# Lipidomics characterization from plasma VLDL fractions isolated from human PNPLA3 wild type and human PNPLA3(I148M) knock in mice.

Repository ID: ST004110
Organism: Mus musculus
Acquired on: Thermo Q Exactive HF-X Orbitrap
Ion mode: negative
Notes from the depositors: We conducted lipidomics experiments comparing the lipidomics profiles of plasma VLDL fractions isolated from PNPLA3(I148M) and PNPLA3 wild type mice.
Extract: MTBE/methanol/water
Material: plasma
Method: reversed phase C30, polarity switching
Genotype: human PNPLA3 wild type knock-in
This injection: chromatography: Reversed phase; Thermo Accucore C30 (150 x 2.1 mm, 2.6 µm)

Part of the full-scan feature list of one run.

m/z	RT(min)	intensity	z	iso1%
249.010	20.02	1.6e5	-	-
656.886	20.02	1.3e5	-	-
362.876	20.02	1.1e5	-	-
208.073	20.02	9.7e4	-	-
203.021	20.02	9.5e4	-	-
736.586	20.02	9.2e4	-	-
284.943	20.02	8.9e4	-	-
508.894	20.02	7.4e4	-	-
301.527	20.02	7.4e4	-	-
439.889	20.03	6.4e4	-	-
243.060	20.05	1.2e5	-	-
237.088	20.05	5.5e4	-	-
227.028	20.06	1.1e5	-	-
529.473	20.06	8.3e4	-	-
296.982	20.06	8.3e4	-	-
248.937	20.07	1.4e5	-	-
500.907	20.07	9.1e4	-	-
345.983	20.07	8.6e4	-	-
248.826	20.07	8.4e4	-	-
471.943	20.07	7.3e4	-	-
239.130	20.09	5.5e4	-	-
595.568	20.10	2.1e5	-	-
609.565	20.10	7.6e4	-	-
300.976	20.10	7.2e4	-	-
719.587	20.12	8.3e4	-	-
534.932	20.12	7.3e4	-	-
624.603	20.12	7.0e4	-	-
613.566	20.12	6.1e4	-	-
397.369	20.13	9.2e4	-	-
457.167	20.13	7.6e4	-	-
752.722	20.13	6.4e4	-	-
246.121	20.13	6.0e4	-	-
386.130	20.16	9.1e4	-	-
522.911	20.16	7.0e4	-	-
654.827	20.16	5.6e4	-	-
798.608	20.18	1.2e5	-	-
212.988	20.18	7.9e4	-	-
649.652	20.18	7.0e4	-	-
262.124	20.19	8.5e4	-	-
235.919	20.19	7.0e4	-	-
362.941	20.21	1.2e5	-	-
249.023	20.21	9.5e4	-	-
341.158	20.21	7.4e4	-	-
482.466	20.22	8.7e4	-	-
550.945	20.23	8.9e4	-	-
250.160	20.23	8.5e4	-	-
208.072	20.23	6.7e4	-	-
317.966	20.25	9.3e4	-	-
228.905	20.25	8.9e4	-	-
375.164	20.26	8.9e4	-	-
586.838	20.26	8.3e4	-	-
428.101	20.28	1.0e5	-	-
204.970	20.28	8.5e4	-	-
807.783	20.28	8.1e4	-	-
227.028	20.29	1.0e5	-	-
224.966	20.31	1.6e5	-	-
249.119	20.31	9.7e4	-	-
553.523	20.31	9.3e4	-	-
315.143	20.31	7.8e4	-	-
239.129	20.31	7.6e4	-	-
426.951	20.31	7.1e4	-	-
266.911	20.32	1.1e5	-	-
276.104	20.32	1.0e5	-	-
580.577	20.32	9.0e4	-	-
737.583	20.32	8.7e4	-	-
490.859	20.32	8.4e4	-	-
677.683	20.32	6.9e4	-	-
594.593	20.32	6.6e4	-	-
213.099	20.34	8.1e4	-	-
588.836	20.34	7.8e4	-	-
568.540	20.35	1.3e5	-	-
456.898	20.35	1.2e5	-	-
426.985	20.35	1.0e5	-	-
503.907	20.35	9.4e4	-	-
618.868	20.35	9.2e4	-	-
480.960	20.35	7.2e4	-	-
202.918	20.37	1.0e5	-	-
427.157	20.37	9.0e4	-	-
227.093	20.37	6.4e4	-	-
269.140	20.38	9.7e4	-	-
522.912	20.39	1.0e5	-	-
641.598	20.39	9.4e4	-	-
470.913	20.39	6.0e4	-	-
250.160	20.41	1.1e5	-	-
253.089	20.41	1.0e5	-	-
247.795	20.41	8.2e4	-	-
267.011	20.41	5.8e4	-	-
793.631	20.44	9.2e4	-	-
556.872	20.44	8.3e4	-	-
525.491	20.44	7.7e4	-	-
702.588	20.44	7.4e4	-	-
247.094	20.44	6.7e4	-	-
397.369	20.45	1.1e5	-	-
317.082	20.45	6.5e4	-	-
301.077	20.45	5.7e4	-	-
779.749	20.47	1.8e5	-	-
731.624	20.47	1.4e5	-	-
231.048	20.47	1.1e5	-	-
249.119	20.47	1.1e5	-	-
314.109	20.47	1.0e5	-	-
